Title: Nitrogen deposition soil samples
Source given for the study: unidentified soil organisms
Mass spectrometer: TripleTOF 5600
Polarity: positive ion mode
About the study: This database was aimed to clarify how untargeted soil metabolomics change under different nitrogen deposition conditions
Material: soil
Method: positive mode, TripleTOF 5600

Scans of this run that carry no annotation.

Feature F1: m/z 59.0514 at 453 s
41.0412 7
42.0145 13
43.0210 100
44.0275 4
51.9987 2
53.0032 3
59.0497 7

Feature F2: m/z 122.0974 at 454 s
53.0407 9
77.0399 34
78.0340 8
79.0541 51
81.0722 9
92.0473 6
106.0643 43
107.0726 23
120.0825 10
122.0948 100

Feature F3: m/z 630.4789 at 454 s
89.0614 18
95.0848 10
99.1113 6
133.0871 13
203.1415 11
287.2581 6
298.2816 26
320.2470 13
613.4547 89
630.4770 100

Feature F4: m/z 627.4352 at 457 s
81.0722 19
245.2303 60
263.2444 43
280.2603 100
281.2513 32
298.2639 48
298.2809 93
330.1731 67
330.3049 31
627.4299 87

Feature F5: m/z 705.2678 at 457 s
165.0511 4
321.1109 6
473.1435 15
497.1555 12
593.1191 11
637.1818 6
649.1794 6
649.2098 44
649.2306 6
705.2662 100

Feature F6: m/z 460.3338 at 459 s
94.0665 8
136.1146 6
213.1068 15
255.1514 32
297.1934 26
339.2432 51
381.2940 100
406.3436 6
425.3144 6
460.3329 47

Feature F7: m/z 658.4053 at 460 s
127.0382 24
346.2657 59
346.2786 20
362.1802 27
369.2588 91
387.2611 100
387.2764 83
623.4514 44
640.4124 36
658.3998 27

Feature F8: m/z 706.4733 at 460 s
73.0286 5
157.0972 4
175.1094 3
259.1725 24
346.2719 5
377.2256 7
381.2935 31
409.2015 10
650.2382 5
706.4745 100

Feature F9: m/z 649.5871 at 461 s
123.1094 3
195.1429 3
198.1455 3
279.2645 5
289.2590 5
307.2646 43
308.2681 14
324.2895 100
325.2957 9
326.2911 5

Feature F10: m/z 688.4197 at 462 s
203.1101 8
323.1246 7
346.2648 9
347.2682 7
381.1295 7
381.1399 8
437.1937 100
452.1562 22
484.1782 21
503.3269 11

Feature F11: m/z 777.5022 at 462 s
289.2486 6
307.2605 29
307.2962 3
324.2883 100
437.1901 6
437.2137 2
452.4079 4
453.4156 6
759.5566 3

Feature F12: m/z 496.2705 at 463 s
105.0675 6
203.1037 100
205.0844 23
381.1175 21
437.1907 85

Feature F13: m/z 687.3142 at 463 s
199.0755 14
289.0837 16
298.2749 38
322.1191 31
346.2672 23
437.1596 24
451.1534 100
468.1386 22
483.1803 94
585.2375 26

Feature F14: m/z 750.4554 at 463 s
183.1389 4
203.1031 7
279.2315 19
297.2411 21
346.2667 6
381.1326 34
393.4138 5
437.1944 100
452.4048 6
453.4064 12

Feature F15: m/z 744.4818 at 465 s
203.1065 19
291.2657 31
308.2908 46
381.1241 29
381.1380 20
419.2703 14
437.1957 100
688.4285 18
709.4210 18
709.4680 12

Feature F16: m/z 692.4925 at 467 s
121.0645 9
133.0888 9
324.2954 15
395.1794 5
423.3245 22
692.4976 100

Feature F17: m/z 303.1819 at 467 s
91.0554 4
104.9812 6
109.0962 2
118.9980 23
121.0131 100
137.0091 5
201.1596 6
203.0932 43
219.0774 5
285.1683 28

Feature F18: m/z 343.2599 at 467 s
67.0577 42
69.0719 29
79.0541 29
81.0686 40
95.0854 41
121.1000 41
123.1160 37
149.1348 38
245.2233 100
263.2283 54

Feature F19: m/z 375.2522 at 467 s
69.0727 100
270.9954 50

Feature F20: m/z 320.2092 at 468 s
104.9812 6
107.0872 4
118.9994 23
121.0146 98
137.0088 5
203.0919 40
219.0906 9
274.1961 14
285.1716 100
320.2099 9

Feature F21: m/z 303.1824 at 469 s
75.0242 5
104.9839 9
105.0738 5
118.9969 23
121.0120 100
137.0086 5
203.0891 43
219.0927 8
285.1683 32
285.1898 2

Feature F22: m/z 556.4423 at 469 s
45.0372 12
89.0605 54
107.0477 12
133.0856 59
221.1474 8
265.1690 19
283.1795 16
371.2234 100
539.4103 28
556.4360 82

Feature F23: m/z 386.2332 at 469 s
67.0573 4
81.0732 8
93.0684 4
122.0564 5
135.1168 5
197.1301 6
326.2099 100
386.2322 40

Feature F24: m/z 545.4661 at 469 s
86.0994 2
203.1727 11
266.1297 32
277.2116 100
277.2340 12
294.2452 67

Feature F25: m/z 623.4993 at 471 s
81.0708 28
155.1076 29
277.2289 58
280.2583 26
292.2203 53
293.2183 53
294.2407 100
294.2530 67
346.2870 65
623.4973 77

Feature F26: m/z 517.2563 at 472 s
105.0702 12
119.0845 100
249.1022 18
261.1132 25
301.1378 20
476.3266 33
517.2500 39
517.2607 17

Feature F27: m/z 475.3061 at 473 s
69.0720 38
81.0734 41
107.0879 28
121.0651 40
133.0662 32
429.2794 38
457.2310 59
457.3011 79
458.3604 20
475.3040 100

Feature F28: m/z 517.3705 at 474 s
105.0708 3
119.0853 11
133.0684 1
476.3382 4
517.3715 100

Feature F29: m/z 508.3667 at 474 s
105.0682 28
121.0972 22
125.0970 15
184.0739 100
195.0388 47
219.2153 80
329.2602 24
441.3072 56
455.3144 43
490.3301 45

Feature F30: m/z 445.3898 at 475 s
67.0604 16
73.0298 34
93.0724 14
109.1029 10
121.1042 22
123.1199 33
145.0989 24
409.3473 100

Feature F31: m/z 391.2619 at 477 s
107.0508 54
132.0602 23
133.0654 100
134.0687 75
147.0777 29
148.0842 41
149.0246 95
164.0789 43
332.1679 28
374.1945 51

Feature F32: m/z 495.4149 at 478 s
83.0877 9
175.1459 9
180.1380 20
198.1478 65
216.1626 15
228.2337 100
263.2374 11
280.2564 43
436.1864 29
459.3259 11

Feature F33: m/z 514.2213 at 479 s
80.0501 21
147.0433 2
171.0799 3
175.1142 3
189.0920 3
203.1064 8
217.0841 18
228.2321 11
245.0812 3
435.1811 100

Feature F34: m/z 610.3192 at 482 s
80.0511 38
119.0867 52
266.9949 19
281.0482 22
284.3267 14
307.1192 12
355.0696 100
397.1979 16
400.9926 45
531.2732 42

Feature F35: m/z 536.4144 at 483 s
281.0493 28
335.2982 21
353.3031 11
409.3248 43
427.3332 23
427.3484 13
483.3701 15
501.3756 100
503.1071 19
536.4208 19

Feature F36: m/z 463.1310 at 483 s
73.0492 7
149.0460 8
207.0335 56
223.0659 54
265.0237 16
266.9986 16
281.0511 100
297.0825 9
341.0193 7
355.0737 21

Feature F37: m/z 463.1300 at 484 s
149.0456 12
191.0034 10
207.0319 61
223.0633 50
265.0170 16
267.0015 25
281.0494 100
297.0845 12
355.0671 20
371.0952 8

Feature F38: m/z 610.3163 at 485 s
80.0498 50
119.0846 86
133.0636 23
135.0770 8
263.1301 21
266.9939 12
355.0661 37
397.2017 17
411.1984 7
531.2731 100

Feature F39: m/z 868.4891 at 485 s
173.1563 10
215.1256 6
229.1454 13
341.1616 6
343.2126 6
355.1760 7
455.2204 21
469.2461 13
605.3116 9
868.4899 100

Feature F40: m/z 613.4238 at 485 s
80.0504 5
133.0667 7
161.1261 4
281.0454 5
283.0403 15
335.1262 8
358.0600 6
613.4323 100

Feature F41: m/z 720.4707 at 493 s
325.2397 38
348.2971 26
386.3331 34
395.1905 33
667.4795 28
667.6025 90
685.4863 100
685.5115 36
685.6241 32
702.4952 27

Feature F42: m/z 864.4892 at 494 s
85.0679 5
99.0395 4
127.0403 18
211.0952 70
313.1639 22
357.1264 5
415.2360 100
611.3231 6
811.5704 11
864.4951 28

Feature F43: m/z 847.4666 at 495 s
87.0828 19
127.0379 12
173.1532 73
229.1424 95
241.1093 21
343.2087 54
355.1787 42
469.2484 100
811.4775 15
829.4536 16

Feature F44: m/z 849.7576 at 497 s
291.2499 30
291.7495 6
300.2518 5
430.8750 60
431.3725 26
439.8774 13
440.3757 8
570.3839 4
570.4998 100
571.0024 61

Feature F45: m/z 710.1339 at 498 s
247.2382 13
280.2625 65
291.2462 71
291.7522 10
300.2499 34
395.2845 11
430.8695 72
431.3215 52
431.3596 23
570.4890 100

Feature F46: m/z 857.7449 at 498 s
290.2042 6
299.2369 98
299.7426 14
430.8694 15
438.8608 100
439.3609 44
533.3525 11
577.3667 23
578.4958 53
578.9963 31

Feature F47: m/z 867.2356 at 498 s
336.1780 25
337.1902 100
338.1925 30
339.1882 27
447.8505 40
448.3503 41
448.8501 18
587.4738 37
587.9802 62
588.4827 31

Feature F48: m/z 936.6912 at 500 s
323.1839 40
415.1807 49
433.1945 26
471.2341 47
481.2928 86
489.2486 61
527.3026 39
545.3084 100
601.3859 24
657.4254 39

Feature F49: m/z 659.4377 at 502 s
193.1434 11
222.1451 7
332.1696 15
333.1789 13
334.1830 100
362.1803 19
380.1910 58
624.4392 12
641.4471 7
659.4280 8

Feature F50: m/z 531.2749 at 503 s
69.0328 3
83.0516 4
91.0528 5
117.0700 5
119.0850 100
133.0658 22
243.1044 5
252.1266 3
252.1580 11
411.1799 6

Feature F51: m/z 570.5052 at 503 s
133.0871 11
152.1192 8
291.2485 100
291.7507 38
300.2520 15
300.7533 6
302.2316 33
430.8772 54
431.3703 26
570.5013 59

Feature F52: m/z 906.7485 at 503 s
299.2369 14
299.7356 5
302.2354 8
348.2374 100
438.8678 4
578.4907 4
591.4095 4
627.4890 78
906.7481 10

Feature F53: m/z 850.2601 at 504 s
291.2454 26
291.2620 7
291.7484 20
430.8776 36
431.3796 48
440.3728 9
570.4992 57
570.9997 100
571.4870 12
571.5008 37

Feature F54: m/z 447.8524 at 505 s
69.0744 8
79.0552 7
80.0618 11
155.9928 14
170.0118 22
171.0181 17
184.0282 34
240.0878 7
337.1886 100
338.1950 27

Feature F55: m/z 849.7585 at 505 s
291.2478 48
291.7415 4
291.7584 4
430.8747 64
430.8973 4
431.3745 16
439.8765 17
465.2276 6
570.5004 100
571.0037 73

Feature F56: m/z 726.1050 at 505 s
237.1530 26
245.2207 33
280.2609 65
307.2185 100
307.7219 30
411.3167 69
446.3275 27
446.8462 33
447.2650 38
447.3548 80

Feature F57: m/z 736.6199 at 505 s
245.2289 39
263.2408 33
280.2650 100
411.3653 25
439.3250 18
439.3528 37
439.3732 14
457.3608 14
719.5317 17
736.6297 15

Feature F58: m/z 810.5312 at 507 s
119.0857 44
397.1939 10
411.1875 24
439.8877 8
454.3205 8
531.2767 100
531.3309 18
757.4685 25
757.5218 14
810.5244 73

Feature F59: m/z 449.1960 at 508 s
173.0946 4
201.0918 7
203.1089 24
215.1050 4
231.1027 27
259.0960 8
339.1869 10
340.1895 5
421.2094 9
449.1928 100

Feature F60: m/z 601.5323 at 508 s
149.1372 8
193.0828 4
245.2243 8
263.2405 6
268.2642 6
268.2703 5
305.2474 100
321.2343 5
322.2461 6
322.2749 77

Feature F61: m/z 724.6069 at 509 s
245.2264 3
263.2364 6
280.2626 9
317.2863 2
335.2940 4
353.3038 11
409.3303 41
427.3396 100
445.3461 3
724.5974 14

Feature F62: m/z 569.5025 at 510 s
105.0731 2
290.2374 7
290.2529 13
302.2455 100
488.4507 2
533.4603 4
551.4111 8

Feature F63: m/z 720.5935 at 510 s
280.2671 29
311.2529 30
386.3404 29
423.3084 80
423.3358 25
441.3391 92
441.3918 22
667.5869 100
685.6328 27
703.6284 25

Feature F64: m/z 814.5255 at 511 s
163.0752 60
263.2369 31
325.1448 33
517.3609 20
535.3655 27
743.5115 100
779.5297 45
796.5472 21
797.5550 27
814.5226 36

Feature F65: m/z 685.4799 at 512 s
280.2603 6
384.3239 16
386.3448 43
401.3539 29
403.3658 16
405.2098 9
405.3018 7
406.2126 13
406.2834 6
667.6128 100

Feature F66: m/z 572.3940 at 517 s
81.0722 6
87.0799 5
89.0595 8
167.0924 9
210.1499 100
221.1339 5
229.2184 8
256.2812 5
554.4464 8
555.4151 30

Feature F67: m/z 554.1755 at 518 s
73.0486 14
207.0321 22
223.0630 40
265.0287 5
266.9973 38
281.0500 44
297.0804 6
341.0147 6
355.0691 100
371.0995 68

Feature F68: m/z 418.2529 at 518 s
46.0667 35
101.0585 47
111.0435 50
129.0540 44
183.1073 74
191.1073 43
201.1140 100
255.1657 25
401.2143 86
401.2407 78

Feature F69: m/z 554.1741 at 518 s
73.0482 12
207.0322 22
223.0638 41
265.0146 5
266.9996 51
281.0517 39
297.0837 7
341.0214 6
355.0704 100
371.1021 76

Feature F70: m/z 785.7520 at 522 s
275.2367 34
275.7441 5
278.2487 7
402.8634 92
403.3638 24
512.4076 4
530.4916 100
530.9925 26
726.4642 4
751.4936 4

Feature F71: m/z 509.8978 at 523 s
95.0850 7
107.0480 8
133.0624 7
145.0622 14
147.0762 5
163.0736 9
181.0813 14
254.2477 13
255.1981 11
256.2598 100

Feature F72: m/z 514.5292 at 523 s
256.2616 11
257.2666 31
258.2702 100
259.2724 31

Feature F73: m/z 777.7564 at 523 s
278.2507 6
394.8747 41
395.3767 14
403.8823 5
522.5016 100
523.0029 54

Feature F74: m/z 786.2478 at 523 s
275.2377 69
394.8832 46
402.8648 91
403.3678 100
403.8831 60
513.3734 25
522.4973 42
530.4860 66
530.9886 98
531.4870 30

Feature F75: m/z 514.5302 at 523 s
256.2653 15
257.2682 38
258.2706 100
259.2744 22

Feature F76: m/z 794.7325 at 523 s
256.2617 41
411.3432 10
411.8522 39
412.3525 12
420.8543 9
539.3925 8
539.4775 100
539.9793 27
567.4382 48
568.4396 8

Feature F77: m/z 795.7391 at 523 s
256.2636 86
257.2671 19
411.8535 21
412.8533 56
539.4783 20
539.9806 45
540.4792 100
540.9813 43
567.4401 30
569.4362 56

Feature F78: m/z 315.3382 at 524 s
57.0726 3
60.0826 9
72.0472 3
74.0634 3
83.0863 3
88.0767 9
102.0921 4
256.2566 19
256.2712 22
257.2676 100

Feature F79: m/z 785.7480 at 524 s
135.0858 5
256.2641 100
275.2342 14
275.7371 4
282.2726 7
402.8614 66
403.3638 8
530.4769 12
530.4962 5
530.9934 15

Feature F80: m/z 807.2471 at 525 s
241.1876 10
526.2800 5
552.4896 10
745.4330 6
745.4702 45
745.5020 100
763.5137 25
772.5264 19
789.4995 19
791.5765 6

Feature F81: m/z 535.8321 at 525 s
69.0735 12
245.2218 15
254.2473 12
256.2625 100
256.2801 18
257.2657 12
263.2292 15
265.2514 12
280.2585 13
282.2767 25

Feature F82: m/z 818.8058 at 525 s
247.2462 7
256.2622 29
265.2549 6
278.2581 5
282.2790 100
304.2601 3
537.5278 14
537.5488 7
563.5308 3
563.5590 12

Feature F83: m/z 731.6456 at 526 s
304.2634 100
309.2422 39
309.7373 47
310.2378 13
336.1906 18
338.1902 23
339.2098 45
450.3659 29
450.8657 18
451.3282 10

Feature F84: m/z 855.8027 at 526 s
293.2660 26
395.3946 6
433.8982 58
434.3954 27
434.4142 9
442.9012 5
449.8965 4
574.3658 8
574.5294 100
575.0376 78

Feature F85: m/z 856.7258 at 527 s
377.3751 25
395.3912 100
413.3986 37
433.9095 13
434.3961 24
434.9038 23
574.5225 15
575.0349 56
575.4531 39
575.5372 56

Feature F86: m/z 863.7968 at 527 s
301.2505 76
301.7560 19
395.3746 6
395.3982 6
434.8961 7
441.8845 100
442.3953 34
575.5575 6
582.5211 88
583.0220 36

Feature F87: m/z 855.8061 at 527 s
293.2656 16
309.7429 3
395.3964 7
433.8985 48
434.4008 30
442.8987 6
443.3878 4
556.4524 4
574.5330 100
575.0333 97

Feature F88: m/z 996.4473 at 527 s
293.2614 4
302.2776 5
433.8974 34
434.3866 6
434.4004 8
442.9162 18
572.7189 4
574.5363 100
575.0358 53
697.4465 3

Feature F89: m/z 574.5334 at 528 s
264.2660 29
282.2814 44
293.2621 77
433.9089 97
434.4120 23
538.4494 32
539.4154 19
556.4487 100
556.4841 26
574.5289 59

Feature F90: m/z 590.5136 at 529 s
201.1212 10
282.2860 16
304.2610 100
309.2390 72
309.7423 18
334.1706 13
336.1983 14
373.1898 17
449.8706 44
573.2886 16

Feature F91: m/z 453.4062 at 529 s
67.0569 12
71.0886 3
95.0880 8
109.1011 30
111.0856 6
149.1366 10
155.1069 71
172.1355 100

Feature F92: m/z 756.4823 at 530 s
163.0744 11
247.2397 7
265.2573 8
267.1065 8
282.2800 100
331.2652 5
457.1939 10
475.3629 21
739.4128 6
756.4743 31

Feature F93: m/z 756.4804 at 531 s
163.0806 17
282.2809 100
301.2534 19
457.1978 30
457.3216 13
475.3193 13
720.5287 16
723.5746 17
723.6063 33
723.6422 19

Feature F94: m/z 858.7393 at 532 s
97.1018 5
111.1165 4
123.1184 2
125.1332 4
291.3089 2
361.3804 17
379.3932 71
397.4029 20
415.4149 100
577.4666 26

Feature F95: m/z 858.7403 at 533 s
83.0860 3
97.1020 5
111.1168 4
123.1166 3
137.1326 2
361.3831 18
379.3931 71
397.4034 16
415.4145 100
577.4651 31

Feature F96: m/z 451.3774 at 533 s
95.0851 53
107.0492 37
133.0642 94
134.0672 42
147.0730 33
148.0810 22
182.0929 37
198.0373 13
339.2091 100
340.1978 33

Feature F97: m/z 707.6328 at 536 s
270.2823 46
282.2824 58
407.2462 47
407.3559 38
407.3972 32
408.3532 95
409.3596 95
425.3587 71
426.3438 100
672.4941 41

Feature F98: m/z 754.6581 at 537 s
191.1743 4
247.2390 4
282.2803 12
381.3352 12
417.2229 14
437.3613 23
455.3718 100
473.2809 19
719.4993 5
719.5972 5

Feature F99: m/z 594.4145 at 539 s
83.0870 5
111.1170 5
149.1319 5
189.0891 5
247.2399 13
265.2594 15
282.2795 100
283.2672 8
559.3926 8
594.4086 18

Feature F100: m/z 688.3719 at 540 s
105.0707 73
285.1721 39
403.2049 20
431.2251 60
483.1806 15
511.2529 15
549.2678 33
551.2822 36
653.4447 18
671.3411 100

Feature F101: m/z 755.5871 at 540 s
282.2754 13
362.1877 54
418.2492 40
437.3637 21
438.3655 36
455.3716 44
456.3729 60
474.3130 100
684.5449 12
755.5963 52

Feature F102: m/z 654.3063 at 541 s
133.0631 34
145.0650 23
163.0760 36
171.0806 19
223.1291 15
282.2790 100
311.2619 14
373.1857 17
601.5011 29
654.2989 99

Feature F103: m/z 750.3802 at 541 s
80.0516 78
105.0709 56
282.2787 42
285.1684 30
395.2078 27
413.2155 31
431.2285 75
511.2562 32
671.3561 100
750.3891 87

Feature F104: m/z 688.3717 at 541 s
105.0700 83
285.1684 26
403.2048 27
431.2275 77
483.1768 17
549.2821 18
652.5812 51
670.6036 15
671.3353 100
671.4520 19

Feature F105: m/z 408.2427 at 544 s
69.0745 16
91.0538 64
105.0680 25
107.0493 76
117.0679 36
131.0820 21
133.0651 100
147.0785 16
149.1320 16
181.0869 88

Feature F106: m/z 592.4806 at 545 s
205.2062 6
297.3011 5
354.2437 10
391.3765 8
409.3660 22
465.3983 22
483.3970 24
483.4167 7
557.4351 100
574.4306 13

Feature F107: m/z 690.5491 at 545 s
126.0547 21
138.0530 9
144.0632 6
168.0663 10
186.0743 11
204.0861 100
395.1785 5
409.3272 9
487.4692 6
637.5651 7

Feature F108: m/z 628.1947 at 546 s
73.0481 12
223.0635 32
266.9989 42
281.0493 31
297.0832 10
341.0190 16
355.0708 100
371.1013 78
429.0901 15
445.1190 17

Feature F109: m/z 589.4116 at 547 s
83.0874 3
145.0291 14
174.1573 4
177.0558 71
195.0619 3
282.2798 13
409.3456 100
427.3537 8
427.3666 3
589.4169 50

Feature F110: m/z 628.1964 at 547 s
73.0483 10
207.0317 11
223.0638 27
266.9993 38
281.0530 27
341.0185 15
355.0711 100
371.1031 60
429.0869 15
445.1199 13

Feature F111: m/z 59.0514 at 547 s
41.0410 3
42.0143 13
43.0207 100
43.0443 4
44.0263 3
54.0102 2
59.0504 5

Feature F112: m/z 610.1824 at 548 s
73.0478 14
133.1031 15
267.0016 15
355.0677 100
371.1028 14
400.9828 15
575.4540 38
575.5120 32
592.4046 16
592.5385 15

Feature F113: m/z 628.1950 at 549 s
73.0484 13
145.0283 12
223.0676 27
266.9993 35
281.0551 27
341.0215 30
355.0707 100
371.1010 61
429.0932 24
445.1176 11

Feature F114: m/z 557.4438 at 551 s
121.0923 18
345.3627 21
391.3511 12
409.3579 28
465.3856 23
483.3972 55
483.4342 7
499.3690 10
504.4915 31
557.4484 100

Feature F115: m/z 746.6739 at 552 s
355.3025 4
367.2990 3
384.3281 36
401.3532 33
665.5966 100
683.6096 21
701.6182 59
723.5974 42
746.6832 9

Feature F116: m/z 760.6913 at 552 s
355.3008 4
384.3259 41
401.3519 30
665.5968 100
666.5923 2
683.6051 20
701.6178 50
760.6900 10

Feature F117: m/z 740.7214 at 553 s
364.3573 6
381.3844 27
384.3281 9
385.3273 12
402.3601 5
441.3912 4
645.6283 100
663.6337 34
666.6105 6
681.6443 79

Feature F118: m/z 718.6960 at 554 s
355.2989 7
367.3007 3
384.3241 40
401.3513 44
402.3505 4
665.5930 100
666.6006 28
683.6059 29
701.6152 37
702.6218 4
